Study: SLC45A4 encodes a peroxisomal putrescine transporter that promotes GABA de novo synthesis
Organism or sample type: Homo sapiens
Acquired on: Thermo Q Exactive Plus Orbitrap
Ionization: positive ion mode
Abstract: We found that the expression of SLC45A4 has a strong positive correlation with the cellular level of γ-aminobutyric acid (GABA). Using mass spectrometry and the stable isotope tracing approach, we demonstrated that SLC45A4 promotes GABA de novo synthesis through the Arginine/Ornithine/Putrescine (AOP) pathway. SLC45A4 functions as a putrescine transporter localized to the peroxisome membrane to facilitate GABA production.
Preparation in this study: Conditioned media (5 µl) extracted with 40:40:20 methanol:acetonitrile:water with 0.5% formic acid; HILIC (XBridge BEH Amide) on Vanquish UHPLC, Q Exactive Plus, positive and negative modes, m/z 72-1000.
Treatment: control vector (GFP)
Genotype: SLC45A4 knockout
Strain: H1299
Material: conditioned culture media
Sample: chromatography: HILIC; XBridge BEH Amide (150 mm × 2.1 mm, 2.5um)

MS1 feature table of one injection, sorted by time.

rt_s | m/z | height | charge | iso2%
138 | 577.872 | 6.4e4 | - | -
138 | 213.160 | 5.6e4 | - | -
138 | 738.950 | 5.1e4 | - | -
138 | 541.334 | 4.5e4 | - | -
139 | 167.093 | 1.4e5 | - | -
139 | 452.278 | 6.1e4 | - | -
139 | 241.973 | 5.3e4 | - | -
139 | 258.030 | 4.9e4 | - | -
139 | 563.347 | 5.1e4 | - | -
140 | 183.102 | 4.5e4 | - | -
141 | 570.940 | 2.1e5 | - | -
141 | 593.905 | 1.4e5 | - | -
141 | 540.890 | 9.0e4 | - | -
141 | 256.014 | 8.9e4 | - | -
141 | 280.954 | 7.2e4 | - | -
141 | 589.941 | 6.7e4 | - | -
141 | 495.869 | 5.6e4 | - | -
141 | 608.937 | 5.5e4 | - | -
141 | 556.886 | 5.0e4 | - | -
141 | 613.943 | 5.0e4 | - | -
141 | 619.882 | 2.2e5 | 1 | -
141 | 478.860 | 7.8e4 | - | -
141 | 573.912 | 7.6e4 | - | -
141 | 668.823 | 5.7e4 | - | -
141 | 488.395 | 5.5e4 | - | -
141 | 586.964 | 4.8e4 | - | -
141 | 166.055 | 4.7e4 | - | -
141 | 617.887 | 4.4e4 | - | -
141 | 139.018 | 4.4e4 | - | -
142 | 134.060 | 4.8e4 | - | -
142 | 262.982 | 4.5e4 | - | -
142 | 250.058 | 4.8e4 | - | -
143 | 176.997 | 2.0e5 | - | -
143 | 716.435 | 9.2e4 | - | -
143 | 228.196 | 4.8e4 | - | -
144 | 610.932 | 2.2e5 | 1 | -
144 | 593.905 | 1.3e5 | - | -
144 | 302.196 | 4.5e4 | - | -
144 | 284.126 | 4.4e4 | - | -
147 | 399.178 | 5.4e4 | - | -
